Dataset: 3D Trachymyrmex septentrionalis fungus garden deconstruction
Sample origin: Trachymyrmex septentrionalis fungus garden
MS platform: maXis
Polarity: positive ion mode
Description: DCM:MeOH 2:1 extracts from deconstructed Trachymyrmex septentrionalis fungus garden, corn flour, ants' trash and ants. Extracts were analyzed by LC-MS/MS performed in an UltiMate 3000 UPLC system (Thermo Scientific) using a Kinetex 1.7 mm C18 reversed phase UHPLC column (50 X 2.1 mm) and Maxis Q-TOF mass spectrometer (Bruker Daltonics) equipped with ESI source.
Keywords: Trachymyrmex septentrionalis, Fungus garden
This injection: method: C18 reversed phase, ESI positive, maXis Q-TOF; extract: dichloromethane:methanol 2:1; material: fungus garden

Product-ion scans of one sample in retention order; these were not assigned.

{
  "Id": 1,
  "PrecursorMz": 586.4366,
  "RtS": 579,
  "peaks": [[226.1013, 12], [282.1603, 22], [306.1222, 21], [307.1294, 10], [324.2081, 18], [342.2148, 25], [362.1863, 140], [363.1898, 33], [418.2491, 449], [419.2546, 109], [420.2562, 18], [474.3121, 1000], [475.3151, 341], [476.3169, 46], [530.3741, 337], [531.3771, 135], [532.3823, 25], [586.4351, 91]]
}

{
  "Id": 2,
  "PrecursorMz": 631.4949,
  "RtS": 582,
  "peaks": [[265.1974, 13], [282.1667, 13], [324.2073, 21], [362.1848, 47], [363.1920, 25], [418.2488, 217], [419.2526, 38], [474.3134, 1000], [475.3153, 289], [476.3148, 50], [477.3295, 12], [530.3743, 666], [531.3776, 225], [532.3719, 20], [586.4380, 340], [587.4381, 124], [588.4321, 19], [629.5439, 11]]
}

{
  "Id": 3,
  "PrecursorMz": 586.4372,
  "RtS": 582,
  "peaks": [[219.1686, 26], [230.0940, 38], [282.1537, 27], [306.1276, 93], [324.1995, 37], [342.2164, 57], [362.1841, 180], [363.1847, 56], [405.1387, 49], [418.2485, 322], [419.2616, 89], [427.2523, 43], [474.3113, 1000], [475.3194, 236], [530.3732, 190], [531.3837, 92], [583.4875, 50], [586.4333, 67]]
}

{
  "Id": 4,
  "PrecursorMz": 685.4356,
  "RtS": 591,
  "peaks": [[97.0809, 19], [130.1607, 24], [142.9437, 20], [147.1196, 21], [201.1605, 26], [264.2669, 19], [315.2299, 20], [316.1811, 25], [347.1836, 19], [497.2705, 27], [518.2539, 25], [573.3098, 36], [574.3298, 33], [629.3738, 115], [630.3683, 71], [631.3223, 21], [683.3467, 26], [685.4312, 1000]]
}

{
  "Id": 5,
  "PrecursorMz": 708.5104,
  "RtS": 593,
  "peaks": [[204.0592, 28], [291.0954, 28], [383.1388, 196], [439.2045, 460], [440.2089, 70], [441.2061, 38], [495.2657, 667], [496.2671, 326], [497.2621, 31], [551.3245, 1000], [552.3306, 386], [553.3382, 88], [607.3936, 458], [608.3992, 206], [609.3886, 68], [663.4496, 125], [664.4427, 62], [665.4532, 37]]
}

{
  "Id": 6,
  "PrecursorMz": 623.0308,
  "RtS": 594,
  "peaks": [[274.9302, 81], [289.9414, 80], [331.9549, 100], [351.9562, 63], [353.9568, 86], [391.9830, 87], [393.9668, 259], [413.9821, 85], [415.9740, 160], [455.9853, 173], [475.9930, 330], [477.9906, 348], [540.0033, 1000], [541.0084, 167], [558.0136, 386], [602.0270, 76], [620.7057, 350], [623.0311, 729]]
}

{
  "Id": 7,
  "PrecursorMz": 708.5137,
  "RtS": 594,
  "peaks": [[97.1084, 60], [300.3231, 102], [310.1323, 72], [356.3912, 102], [383.1383, 99], [439.2040, 581], [440.1996, 190], [495.2652, 891], [496.2609, 321], [551.3293, 1000], [552.3338, 511], [553.3319, 96], [607.3263, 98], [607.3884, 722], [608.3916, 293], [609.3879, 105], [663.4559, 121], [664.4482, 73]]
}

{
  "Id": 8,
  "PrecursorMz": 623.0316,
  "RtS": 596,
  "peaks": [[269.9318, 76], [289.9437, 98], [291.9398, 67], [331.9519, 113], [349.9641, 89], [351.9564, 62], [393.9702, 245], [413.9736, 171], [415.9670, 141], [455.9829, 188], [457.9774, 73], [475.9953, 263], [477.9859, 388], [540.0060, 879], [558.0087, 289], [620.7050, 427], [621.4104, 61], [623.0312, 1000]]
}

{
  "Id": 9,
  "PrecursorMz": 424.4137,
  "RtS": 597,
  "peaks": [[98.0631, 73], [100.0816, 121], [144.1362, 67], [184.2083, 93], [300.3264, 76], [314.3077, 97], [336.3558, 125], [338.3770, 1000], [352.3537, 138], [352.3884, 171], [354.3755, 161], [355.3743, 80], [364.3935, 95], [370.3696, 70], [382.4027, 667], [383.4149, 78], [422.4767, 104], [424.4091, 514]]
}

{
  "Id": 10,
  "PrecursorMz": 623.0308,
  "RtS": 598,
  "peaks": [[287.9442, 77], [329.9589, 115], [331.9546, 114], [351.9685, 81], [353.9565, 75], [354.9394, 68], [393.9696, 230], [413.9816, 74], [415.9617, 117], [455.9880, 175], [457.9792, 98], [475.9934, 196], [477.9865, 292], [540.0056, 1000], [541.0009, 130], [558.0115, 358], [620.7100, 280], [623.0344, 954]]
}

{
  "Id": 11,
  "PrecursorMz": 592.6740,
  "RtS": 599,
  "peaks": [[219.0985, 6], [228.7836, 6], [276.2701, 8], [283.2620, 6], [284.3268, 14], [285.3433, 10], [310.3051, 10], [327.3246, 7], [328.3533, 7], [340.3947, 8], [342.3991, 5], [356.3912, 61], [357.3924, 8], [492.2982, 6], [589.5198, 7], [590.6041, 6], [590.6571, 44], [592.6728, 1000]]
}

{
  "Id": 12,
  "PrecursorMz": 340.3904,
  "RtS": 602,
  "peaks": [[150.1382, 62], [177.1278, 47], [270.2473, 65], [296.3266, 58], [338.3377, 60], [338.3727, 154], [340.3928, 1000]]
}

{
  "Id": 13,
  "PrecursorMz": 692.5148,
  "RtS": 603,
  "peaks": [[230.0986, 20], [253.1957, 18], [479.2700, 96], [480.2356, 19], [481.2415, 28], [535.3327, 1000], [536.3352, 350], [537.3320, 104], [538.3102, 37], [576.5042, 25], [591.3920, 651], [592.3987, 248], [593.3865, 86], [594.3861, 45], [597.4861, 34], [647.4580, 368], [648.4650, 104], [649.4535, 102]]
}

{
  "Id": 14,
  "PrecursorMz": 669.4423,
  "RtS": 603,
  "peaks": [[189.1648, 24], [193.1680, 29], [301.3373, 31], [331.1888, 34], [336.2284, 22], [347.1823, 28], [351.3025, 22], [353.4093, 29], [370.1330, 22], [439.2140, 25], [441.1703, 25], [537.3422, 31], [546.4049, 27], [622.0249, 126], [623.0281, 22], [623.5229, 29], [667.5756, 53], [669.4425, 1000]]
}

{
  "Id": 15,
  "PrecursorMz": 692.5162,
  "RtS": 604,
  "peaks": [[439.2043, 115], [481.2466, 789], [482.2583, 131], [495.2661, 117], [535.3328, 848], [536.3041, 99], [536.3384, 156], [537.3083, 1000], [538.3156, 426], [591.3924, 830], [592.4042, 263], [593.3776, 913], [594.3828, 340], [647.4511, 170], [648.4603, 122], [649.4395, 550], [650.4337, 239], [651.4402, 96]]
}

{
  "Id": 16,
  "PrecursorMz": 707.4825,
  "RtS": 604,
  "peaks": [[300.3261, 154], [439.2112, 74], [481.2438, 213], [494.2535, 126], [495.2634, 322], [537.3058, 212], [538.3093, 83], [549.3108, 94], [551.3253, 250], [552.3272, 135], [593.3894, 76], [607.3791, 78], [639.4938, 1000], [640.5023, 440], [641.5070, 74], [649.4252, 103], [663.4346, 71], [669.4417, 73]]
}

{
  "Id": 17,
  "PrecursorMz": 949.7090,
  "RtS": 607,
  "peaks": [[121.1072, 43], [169.0230, 43], [279.1792, 42], [279.2310, 47], [319.2200, 99], [333.1993, 45], [335.2301, 130], [651.4543, 154], [652.4601, 140], [653.4639, 319], [654.4768, 193], [655.4798, 51], [669.4700, 46], [945.6747, 84], [946.7036, 42], [947.6987, 1000], [947.8209, 46], [949.7097, 660]]
}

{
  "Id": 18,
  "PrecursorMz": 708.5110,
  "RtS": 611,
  "peaks": [[383.1396, 20], [439.2018, 172], [440.2087, 37], [495.2657, 833], [496.2698, 200], [497.2687, 31], [498.2752, 17], [551.3279, 1000], [552.3323, 348], [553.3372, 67], [554.3339, 11], [607.3912, 809], [608.3937, 282], [609.4020, 66], [663.4513, 586], [664.4581, 295], [665.4585, 76], [708.5121, 14]]
}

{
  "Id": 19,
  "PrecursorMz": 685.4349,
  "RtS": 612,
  "peaks": [[685.4350, 1000]]
}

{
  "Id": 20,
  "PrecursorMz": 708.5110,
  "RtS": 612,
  "peaks": [[383.1397, 24], [439.2015, 161], [440.2043, 46], [495.2646, 937], [496.2688, 285], [497.2716, 64], [551.3278, 1000], [552.3305, 365], [553.3349, 73], [607.3907, 821], [608.3936, 333], [609.3975, 79], [663.4525, 493], [664.4559, 247], [665.4614, 52], [708.5076, 13]]
}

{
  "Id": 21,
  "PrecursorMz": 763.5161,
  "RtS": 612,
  "peaks": [[97.0751, 36], [98.0723, 40], [99.0947, 24], [100.1114, 22], [101.0727, 1000], [102.0758, 77], [102.1292, 957], [103.1324, 116], [120.9684, 36], [164.0129, 36], [334.3810, 18], [496.2582, 20], [551.3243, 40], [552.3339, 21], [621.4799, 58], [622.4874, 28], [664.3330, 20], [726.3781, 18]]
}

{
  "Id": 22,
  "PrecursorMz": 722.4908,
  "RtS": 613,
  "peaks": [[383.1394, 15], [439.2021, 77], [440.2024, 28], [495.2654, 460], [496.2682, 145], [497.2734, 24], [551.3276, 410], [552.3303, 155], [553.3313, 38], [607.3902, 324], [608.3946, 139], [609.3921, 27], [663.4528, 152], [664.4559, 65], [665.4613, 21], [685.4344, 1000], [686.4401, 57]]
}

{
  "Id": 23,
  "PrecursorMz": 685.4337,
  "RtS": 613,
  "peaks": [[685.4337, 1000]]
}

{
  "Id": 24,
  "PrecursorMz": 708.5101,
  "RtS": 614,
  "peaks": [[383.1352, 31], [439.2032, 162], [440.2043, 50], [495.1812, 25], [495.2651, 1000], [496.1504, 11], [496.2704, 273], [497.2778, 37], [551.3281, 901], [552.3295, 311], [553.3361, 63], [607.3900, 816], [608.3922, 313], [609.3974, 83], [610.4037, 17], [663.4529, 353], [664.4587, 165], [665.4614, 63]]
}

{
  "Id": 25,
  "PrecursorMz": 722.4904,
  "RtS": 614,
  "peaks": [[383.1386, 25], [439.1991, 131], [440.2089, 23], [495.2621, 570], [496.2693, 179], [497.2703, 29], [551.3281, 623], [552.3267, 225], [553.3337, 37], [607.3901, 367], [608.3903, 132], [609.3954, 24], [663.4496, 165], [664.4543, 69], [665.4663, 12], [685.3267, 26], [685.4338, 1000], [686.4304, 41]]
}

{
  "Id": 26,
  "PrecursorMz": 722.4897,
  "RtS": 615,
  "peaks": [[383.1331, 21], [439.2017, 104], [440.2007, 38], [495.2638, 521], [496.2673, 157], [497.2708, 31], [551.3275, 495], [552.3297, 197], [553.3381, 39], [607.3892, 367], [608.3903, 145], [609.3986, 30], [663.4507, 165], [664.3879, 12], [664.4540, 63], [685.4343, 1000], [686.4449, 52]]
}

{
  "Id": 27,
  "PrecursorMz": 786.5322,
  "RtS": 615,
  "peaks": [[122.0976, 24], [123.0935, 125], [124.0885, 1000], [125.0835, 137], [383.1389, 20], [439.2008, 27], [495.2640, 250], [496.2673, 122], [497.2533, 16], [551.3284, 278], [552.3297, 107], [607.3896, 188], [608.3454, 16], [608.3954, 73], [609.4090, 25], [663.4525, 136], [664.4610, 63], [665.4614, 15]]
}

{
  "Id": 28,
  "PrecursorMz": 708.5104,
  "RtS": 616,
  "peaks": [[383.1375, 23], [439.2016, 191], [440.2051, 43], [495.2643, 966], [496.2684, 258], [497.2721, 48], [551.3275, 1000], [552.3305, 315], [553.3342, 64], [607.3899, 759], [608.3930, 311], [609.3957, 62], [663.4528, 440], [664.4560, 188], [665.4597, 49]]
}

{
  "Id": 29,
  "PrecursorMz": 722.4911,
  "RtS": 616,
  "peaks": [[439.2014, 59], [440.2032, 12], [495.2641, 285], [496.2679, 90], [497.2685, 17], [551.3264, 296], [552.3298, 105], [553.3348, 22], [607.3889, 206], [608.3941, 85], [609.3917, 23], [663.4524, 94], [664.4583, 46], [685.4335, 1000], [686.4381, 45]]
}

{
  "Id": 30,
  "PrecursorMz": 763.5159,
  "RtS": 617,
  "peaks": [[97.0776, 31], [98.0756, 31], [100.1135, 19], [101.0727, 1000], [102.0727, 27], [102.1299, 324], [103.1329, 47], [120.9678, 33], [151.1514, 15], [164.0111, 121], [263.2415, 15], [551.3309, 17], [599.5054, 23], [600.4971, 26], [621.4858, 83], [622.4855, 32], [719.4692, 24], [763.5157, 24]]
}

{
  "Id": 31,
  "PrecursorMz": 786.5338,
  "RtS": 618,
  "peaks": [[122.0995, 58], [123.0943, 92], [124.0880, 1000], [125.0854, 168], [439.2154, 43], [440.2034, 22], [495.2581, 110], [496.2785, 36], [551.3264, 164], [552.3282, 73], [553.3385, 26], [607.3925, 169], [608.3878, 94], [663.4506, 136], [664.4504, 36], [720.6432, 50], [721.6508, 27], [784.4893, 71]]
}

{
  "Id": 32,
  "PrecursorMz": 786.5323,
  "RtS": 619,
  "peaks": [[123.0910, 117], [124.0877, 1000], [125.0857, 130], [184.0716, 94], [325.2126, 39], [439.2067, 43], [495.2697, 142], [496.2709, 71], [504.2515, 60], [551.3309, 199], [552.3337, 107], [607.3903, 172], [608.3915, 37], [663.4431, 96], [664.4422, 34], [720.6528, 87], [721.6448, 40], [784.4836, 85]]
}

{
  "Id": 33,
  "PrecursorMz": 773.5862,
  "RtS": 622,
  "peaks": [[109.0751, 51], [110.0672, 39], [111.0671, 48], [184.0730, 50], [219.1745, 957], [220.1786, 224], [293.1352, 40], [303.1719, 42], [455.3072, 53], [456.2882, 34], [509.3481, 37], [510.3418, 54], [511.3593, 50], [553.4106, 42], [607.3742, 39], [685.4091, 37], [716.5109, 39], [773.5895, 1000]]
}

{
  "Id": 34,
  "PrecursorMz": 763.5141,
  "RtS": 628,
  "peaks": [[101.0729, 462], [102.0765, 76], [102.1278, 238], [120.9692, 311], [123.1196, 75], [146.0008, 120], [150.1440, 68], [161.1317, 99], [164.0095, 1000], [165.0209, 78], [439.2160, 95], [495.2662, 71], [599.5061, 338], [600.5056, 292], [621.4902, 621], [622.4927, 247], [719.4620, 218], [720.4841, 86]]
}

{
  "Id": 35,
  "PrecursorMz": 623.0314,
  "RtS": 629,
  "peaks": [[274.9329, 79], [287.9518, 69], [291.9352, 74], [351.9583, 88], [393.9666, 206], [395.9600, 81], [413.9743, 170], [415.9693, 143], [455.9896, 160], [475.9908, 207], [477.9882, 457], [478.9900, 70], [540.0011, 1000], [541.0092, 123], [558.0251, 139], [620.7045, 404], [621.5029, 73], [623.0320, 976]]
}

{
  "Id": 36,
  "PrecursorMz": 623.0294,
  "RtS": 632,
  "peaks": [[287.9484, 94], [311.9597, 63], [331.9523, 108], [353.9461, 72], [373.9630, 78], [393.9776, 164], [395.9657, 79], [413.9782, 86], [415.9781, 178], [455.9838, 139], [475.9955, 217], [477.9904, 359], [478.9804, 64], [540.0068, 1000], [541.0089, 142], [558.0140, 416], [620.7032, 438], [623.0291, 749]]
}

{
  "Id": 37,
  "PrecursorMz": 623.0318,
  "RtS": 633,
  "peaks": [[247.9456, 83], [287.9453, 101], [329.9583, 88], [331.9547, 155], [340.3945, 91], [393.9726, 218], [395.9539, 93], [415.9668, 100], [455.9898, 228], [457.9782, 83], [475.9964, 208], [477.9885, 552], [540.0070, 1000], [541.0027, 172], [558.0151, 375], [559.0235, 103], [620.7029, 602], [623.0336, 946]]
}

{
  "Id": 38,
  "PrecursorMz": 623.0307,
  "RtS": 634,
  "peaks": [[248.9863, 93], [290.9361, 84], [329.9618, 79], [331.9577, 142], [351.9544, 96], [391.9664, 110], [393.9696, 194], [413.9716, 161], [415.9728, 148], [455.9895, 128], [457.9859, 92], [475.9855, 136], [477.9926, 305], [540.0036, 917], [558.0187, 318], [620.7101, 512], [621.4174, 77], [623.0334, 1000]]
}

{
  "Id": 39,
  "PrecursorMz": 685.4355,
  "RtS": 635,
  "peaks": [[208.0891, 45], [213.0538, 53], [214.9604, 44], [220.1468, 39], [240.0948, 39], [273.2736, 36], [323.1422, 45], [332.1885, 45], [359.2688, 36], [360.2731, 37], [403.3109, 33], [477.2967, 45], [505.3315, 91], [615.4930, 676], [616.4958, 193], [627.3347, 38], [683.5585, 57], [685.4352, 1000]]
}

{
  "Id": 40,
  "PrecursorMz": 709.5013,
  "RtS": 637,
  "peaks": [[219.1728, 108], [300.3197, 98], [301.1466, 129], [344.3440, 76], [439.1787, 109], [495.2046, 71], [495.2633, 525], [496.2669, 210], [551.3187, 595], [552.3329, 339], [582.0099, 76], [607.3840, 323], [608.3936, 98], [641.5119, 1000], [642.5251, 444], [663.4535, 418], [664.4604, 82], [707.4392, 83]]
}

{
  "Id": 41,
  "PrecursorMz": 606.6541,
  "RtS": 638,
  "peaks": [[150.1299, 54], [165.1672, 63], [198.1930, 57], [198.2189, 70], [212.1330, 50], [261.1408, 47], [267.2649, 83], [282.3141, 63], [300.3264, 58], [312.3199, 57], [323.3250, 52], [352.3902, 85], [531.4437, 44], [562.5052, 43], [567.4847, 45], [604.5760, 47], [606.6547, 1000]]
}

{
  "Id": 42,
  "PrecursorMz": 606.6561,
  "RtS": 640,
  "peaks": [[109.1045, 50], [125.0907, 53], [265.1107, 46], [267.2661, 78], [282.3145, 74], [284.2922, 62], [310.3068, 47], [323.3373, 62], [329.3630, 54], [378.2555, 47], [604.6417, 120], [606.6641, 1000]]
}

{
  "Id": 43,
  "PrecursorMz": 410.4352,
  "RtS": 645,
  "peaks": [[102.0957, 53], [158.1923, 28], [173.0916, 28], [223.1312, 25], [254.2791, 46], [282.3228, 72], [284.3353, 101], [296.3346, 42], [338.3794, 70], [339.3840, 28], [340.3376, 29], [354.3851, 35], [356.3871, 524], [357.3929, 48], [369.3756, 25], [392.4193, 61], [393.4311, 35], [410.4337, 1000]]
}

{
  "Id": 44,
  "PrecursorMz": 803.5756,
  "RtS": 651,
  "peaks": [[198.1221, 30], [284.0931, 38], [310.3189, 38], [388.2587, 40], [621.4819, 32], [717.4883, 31], [735.5944, 1000], [736.5945, 787], [737.5908, 170], [737.6433, 47], [738.5908, 30], [801.6064, 34]]
}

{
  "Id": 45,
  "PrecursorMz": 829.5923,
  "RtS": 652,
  "peaks": [[193.1574, 58], [262.2482, 159], [359.0434, 47], [438.4208, 63], [501.3585, 46], [761.6063, 1000], [762.6037, 584], [763.6033, 191], [763.6357, 183], [764.6145, 119], [773.3668, 49]]
}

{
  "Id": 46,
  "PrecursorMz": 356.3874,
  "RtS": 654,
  "peaks": [[156.1757, 17], [160.1699, 21], [161.1597, 24], [171.1951, 17], [172.9976, 17], [186.9928, 28], [282.3193, 46], [286.3238, 22], [300.3281, 98], [301.3324, 28], [310.3452, 119], [311.3433, 61], [315.1244, 19], [339.3760, 19], [354.3310, 19], [354.4082, 1000]]
}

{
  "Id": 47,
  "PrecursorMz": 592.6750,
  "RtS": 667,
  "peaks": [[153.0285, 10], [155.1414, 8], [179.0677, 9], [205.0811, 11], [272.3024, 10], [283.3343, 9], [285.3280, 10], [312.3237, 12], [327.3520, 10], [340.3907, 10], [356.3881, 124], [357.3930, 24], [471.5317, 8], [569.4382, 8], [590.5524, 9], [590.6163, 26], [590.6658, 44], [592.6728, 1000]]
}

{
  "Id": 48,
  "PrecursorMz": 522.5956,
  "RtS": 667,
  "peaks": [[109.1043, 83], [268.3119, 83], [270.3103, 114], [272.2951, 68], [290.2479, 68], [296.3305, 101], [323.3314, 75], [339.3742, 106], [352.3525, 87], [354.3634, 104], [356.3883, 72], [359.3661, 55], [386.2137, 57], [421.3888, 55], [422.3583, 54], [519.2510, 58], [520.5822, 140], [522.5925, 1000]]
}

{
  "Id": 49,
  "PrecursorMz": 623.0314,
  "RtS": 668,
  "peaks": [[247.9360, 130], [248.9873, 136], [282.3167, 146], [289.9391, 135], [292.9374, 131], [393.9769, 182], [395.9537, 119], [455.9838, 323], [457.9917, 136], [475.9886, 502], [477.9842, 558], [478.9758, 127], [540.0033, 977], [541.0110, 198], [558.0108, 529], [559.0213, 158], [620.7082, 875], [623.0308, 1000]]
}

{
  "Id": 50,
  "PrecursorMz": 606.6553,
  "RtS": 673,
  "peaks": [[113.1363, 91], [123.1226, 58], [264.2820, 52], [267.2701, 53], [284.3354, 50], [300.3195, 53], [323.3353, 72], [325.0226, 62], [370.3681, 51], [568.4465, 60], [604.6569, 112], [604.6939, 52], [606.6558, 1000]]
}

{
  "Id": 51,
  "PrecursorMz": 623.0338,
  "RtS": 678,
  "peaks": [[168.0038, 76], [331.9448, 95], [351.9590, 117], [352.9379, 99], [353.9521, 126], [393.9664, 364], [413.9701, 79], [416.9709, 85], [455.9938, 178], [475.9872, 370], [477.9836, 300], [493.9866, 84], [540.0060, 1000], [558.0225, 350], [559.0278, 138], [620.6345, 88], [620.7060, 624], [623.0319, 687]]
}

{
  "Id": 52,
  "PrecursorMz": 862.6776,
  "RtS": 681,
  "peaks": [[203.0671, 63], [267.1582, 59], [283.0016, 62], [312.1380, 52], [321.1046, 54], [563.2420, 58], [717.9835, 54], [862.6682, 1000]]
}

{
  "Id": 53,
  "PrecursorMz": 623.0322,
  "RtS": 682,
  "peaks": [[282.3150, 140], [289.9420, 131], [291.9389, 148], [331.9465, 112], [395.9629, 104], [413.9793, 291], [415.9757, 347], [455.9855, 170], [475.9942, 373], [477.9794, 192], [479.0034, 145], [539.9995, 963], [541.0098, 113], [558.0200, 284], [620.7078, 399], [620.7640, 124], [621.4193, 99], [623.0311, 1000]]
}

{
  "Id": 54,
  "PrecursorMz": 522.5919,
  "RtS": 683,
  "peaks": [[110.1123, 66], [189.0618, 73], [201.1711, 64], [205.0335, 56], [237.1064, 59], [243.3007, 50], [254.2862, 77], [267.2595, 81], [268.2952, 73], [281.3182, 69], [282.3120, 52], [284.3232, 81], [297.3428, 66], [365.2296, 70], [482.0239, 70], [490.5087, 54], [503.4053, 60], [522.5951, 1000]]
}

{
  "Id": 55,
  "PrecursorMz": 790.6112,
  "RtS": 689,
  "peaks": [[146.0227, 29], [164.0262, 29], [203.0375, 29], [251.1294, 24], [277.1449, 24], [312.2278, 29], [420.2696, 170], [422.2636, 39], [722.6272, 1000], [723.4869, 26], [723.6317, 373], [724.6259, 130]]
}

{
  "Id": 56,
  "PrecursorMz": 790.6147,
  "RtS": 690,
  "peaks": [[111.1233, 18], [120.9870, 22], [125.0933, 15], [130.0109, 20], [146.0221, 30], [176.0259, 17], [187.0442, 15], [196.1096, 16], [343.1775, 20], [362.2495, 18], [420.2729, 256], [421.2677, 46], [422.2818, 21], [722.6273, 1000], [723.6359, 558], [724.5584, 16], [724.6336, 179], [788.6322, 15]]
}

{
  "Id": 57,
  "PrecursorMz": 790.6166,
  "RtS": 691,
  "peaks": [[120.9893, 24], [125.0726, 14], [176.0251, 20], [225.0479, 17], [301.2093, 21], [316.1106, 12], [362.2610, 15], [420.2672, 244], [421.2803, 18], [440.2142, 14], [565.6361, 12], [584.6702, 14], [722.6255, 1000], [723.5234, 17], [723.5568, 25], [723.6290, 480], [724.6304, 131], [725.6356, 28]]
}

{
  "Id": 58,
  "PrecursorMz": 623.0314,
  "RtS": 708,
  "peaks": [[274.9399, 97], [282.3124, 88], [289.9347, 140], [292.9201, 95], [300.3176, 128], [331.9528, 138], [333.9561, 93], [393.9687, 171], [413.9704, 212], [415.9734, 167], [455.9865, 361], [475.9965, 267], [477.9859, 305], [540.0062, 1000], [541.0038, 93], [558.0114, 323], [620.7087, 654], [623.0373, 803]]
}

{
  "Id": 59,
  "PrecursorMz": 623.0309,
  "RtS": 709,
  "peaks": [[287.9504, 90], [289.9390, 121], [290.9470, 174], [292.9219, 89], [300.3297, 154], [316.9641, 93], [351.9547, 157], [352.9479, 115], [393.9702, 240], [394.9733, 145], [455.9933, 242], [456.9816, 107], [475.9929, 341], [477.9859, 307], [540.0015, 611], [558.0143, 362], [620.7065, 356], [623.0361, 1000]]
}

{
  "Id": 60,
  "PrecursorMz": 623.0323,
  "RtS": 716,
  "peaks": [[289.9558, 198], [290.9284, 173], [292.9189, 141], [331.9611, 171], [351.9619, 155], [393.9687, 346], [413.9748, 126], [414.9693, 178], [455.9748, 158], [457.9825, 176], [475.9959, 181], [477.9905, 561], [540.0095, 1000], [558.0192, 419], [620.6285, 123], [620.6828, 237], [620.7230, 248], [623.0338, 784]]
}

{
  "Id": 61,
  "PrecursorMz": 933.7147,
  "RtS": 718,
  "peaks": [[317.1987, 40], [319.2232, 305], [321.2487, 52], [335.2132, 105], [359.2553, 44], [474.6911, 44], [623.5010, 50], [631.5320, 49], [637.4764, 189], [638.4896, 145], [653.4678, 47], [654.4808, 42], [692.2110, 43], [863.6716, 42], [896.9378, 40], [933.7094, 1000]]
}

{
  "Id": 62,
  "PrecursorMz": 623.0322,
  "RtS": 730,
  "peaks": [[287.9482, 77], [289.9416, 70], [331.9543, 94], [351.9596, 69], [353.9534, 55], [373.9624, 57], [393.9709, 277], [413.9715, 124], [415.9688, 85], [455.9879, 170], [457.9865, 53], [475.9926, 214], [477.9882, 391], [540.0037, 730], [541.0070, 77], [558.0140, 246], [620.7087, 141], [623.0306, 1000]]
}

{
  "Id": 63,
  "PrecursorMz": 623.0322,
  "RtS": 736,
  "peaks": [[216.9212, 57], [226.9501, 74], [248.9811, 50], [289.9420, 59], [291.9407, 60], [311.9459, 55], [331.9520, 121], [351.9624, 101], [393.9698, 210], [413.9762, 116], [415.9730, 148], [455.9862, 154], [475.9926, 236], [477.9905, 352], [540.0059, 1000], [541.0095, 73], [558.0185, 265], [623.0320, 882]]
}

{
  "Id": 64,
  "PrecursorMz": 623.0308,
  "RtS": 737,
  "peaks": [[216.9214, 64], [226.9500, 95], [288.9294, 55], [289.9436, 96], [290.9255, 59], [331.9531, 108], [351.9597, 91], [373.9692, 67], [393.9703, 215], [413.9710, 110], [415.9720, 122], [455.9886, 160], [475.9903, 136], [477.9893, 347], [540.0070, 954], [541.0108, 135], [558.0182, 228], [623.0316, 1000]]
}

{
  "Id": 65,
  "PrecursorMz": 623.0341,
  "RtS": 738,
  "peaks": [[226.9504, 51], [287.9470, 59], [289.9498, 50], [311.9487, 51], [331.9545, 130], [351.9612, 94], [353.9580, 62], [393.9704, 277], [413.9753, 161], [415.9724, 121], [455.9876, 204], [457.9892, 72], [475.9895, 179], [477.9882, 404], [540.0055, 958], [541.0106, 117], [558.0169, 307], [623.0338, 1000]]
}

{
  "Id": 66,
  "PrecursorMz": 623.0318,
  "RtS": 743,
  "peaks": [[289.9411, 78], [290.9276, 50], [331.9528, 117], [333.9471, 49], [351.9594, 99], [353.9566, 51], [393.9712, 217], [413.9757, 150], [415.9734, 119], [455.9864, 173], [457.9890, 56], [475.9935, 226], [477.9899, 361], [478.9918, 65], [540.0060, 1000], [541.0092, 124], [558.0171, 330], [623.0322, 798]]
}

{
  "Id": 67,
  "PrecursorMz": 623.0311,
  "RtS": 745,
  "peaks": [[289.9426, 79], [290.9280, 49], [329.9589, 51], [331.9539, 130], [333.9500, 49], [351.9592, 91], [373.9672, 53], [393.9703, 258], [413.9763, 154], [415.9708, 147], [455.9888, 197], [457.9811, 70], [475.9929, 235], [477.9890, 415], [540.0057, 1000], [541.0092, 119], [558.0178, 322], [623.0323, 839]]
}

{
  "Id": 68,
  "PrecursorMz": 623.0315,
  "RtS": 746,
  "peaks": [[269.9359, 39], [287.9474, 43], [289.9432, 65], [331.9539, 92], [351.9594, 82], [353.9534, 44], [373.9624, 36], [393.9697, 194], [413.9772, 152], [415.9722, 118], [455.9857, 195], [457.9857, 43], [475.9932, 229], [477.9892, 365], [540.0061, 986], [541.0076, 120], [558.0150, 322], [623.0319, 1000]]
}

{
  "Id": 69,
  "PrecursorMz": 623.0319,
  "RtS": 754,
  "peaks": [[287.9483, 48], [289.9444, 62], [331.9536, 118], [333.9482, 46], [351.9594, 80], [353.9571, 43], [393.9709, 242], [413.9783, 135], [415.9730, 154], [455.9869, 197], [457.9841, 63], [475.9941, 232], [477.9892, 376], [478.9889, 54], [540.0063, 1000], [541.0079, 131], [558.0173, 347], [623.0318, 925]]
}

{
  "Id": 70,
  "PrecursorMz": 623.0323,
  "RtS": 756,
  "peaks": [[287.9468, 46], [289.9420, 81], [290.9289, 42], [331.9533, 110], [351.9604, 97], [353.9563, 46], [393.9705, 207], [413.9764, 141], [415.9722, 140], [455.9865, 198], [457.9819, 62], [475.9937, 233], [477.9891, 370], [478.9897, 42], [540.0073, 1000], [541.0082, 116], [558.0157, 324], [623.0329, 879]]
}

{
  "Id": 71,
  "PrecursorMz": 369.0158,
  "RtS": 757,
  "peaks": [[120.9781, 365], [123.1120, 370], [124.0859, 1000], [138.9919, 487], [202.1006, 757], [224.8484, 397], [230.8971, 524], [266.9183, 444], [267.9166, 386], [272.9871, 481], [289.9272, 397], [290.9792, 466], [300.9763, 455], [303.8635, 365], [318.9963, 397], [336.9881, 423], [339.2095, 407], [341.2035, 407]]
}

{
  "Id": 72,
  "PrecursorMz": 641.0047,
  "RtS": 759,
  "peaks": [[123.1220, 103], [238.9506, 86], [266.9121, 121], [440.7235, 107], [454.2239, 105], [455.9987, 95], [506.1755, 91], [517.9880, 96], [536.2204, 91], [539.9980, 120], [562.0038, 88], [582.0057, 141], [601.8184, 94], [602.0221, 1000], [603.0186, 211], [603.0702, 82], [622.0215, 147], [622.0618, 107]]
}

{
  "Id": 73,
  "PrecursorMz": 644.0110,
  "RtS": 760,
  "peaks": [[205.0222, 98], [250.9395, 88], [282.9153, 98], [371.7635, 64], [444.7660, 94], [455.7324, 64], [490.7741, 75], [500.0688, 70], [517.9993, 102], [540.0164, 101], [542.0167, 132], [582.0223, 147], [597.9595, 91], [602.0273, 455], [603.0209, 72], [622.0341, 137], [637.9704, 67], [644.0091, 1000]]
}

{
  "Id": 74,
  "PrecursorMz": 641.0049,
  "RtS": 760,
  "peaks": [[186.8957, 54], [250.9411, 176], [266.9131, 70], [268.9551, 53], [300.9830, 52], [322.8650, 50], [393.9684, 60], [404.8754, 50], [418.7982, 58], [457.7009, 50], [537.9938, 55], [539.7641, 51], [582.0127, 162], [602.0239, 1000], [603.0450, 106], [622.0328, 125], [637.9758, 56], [641.0144, 125]]
}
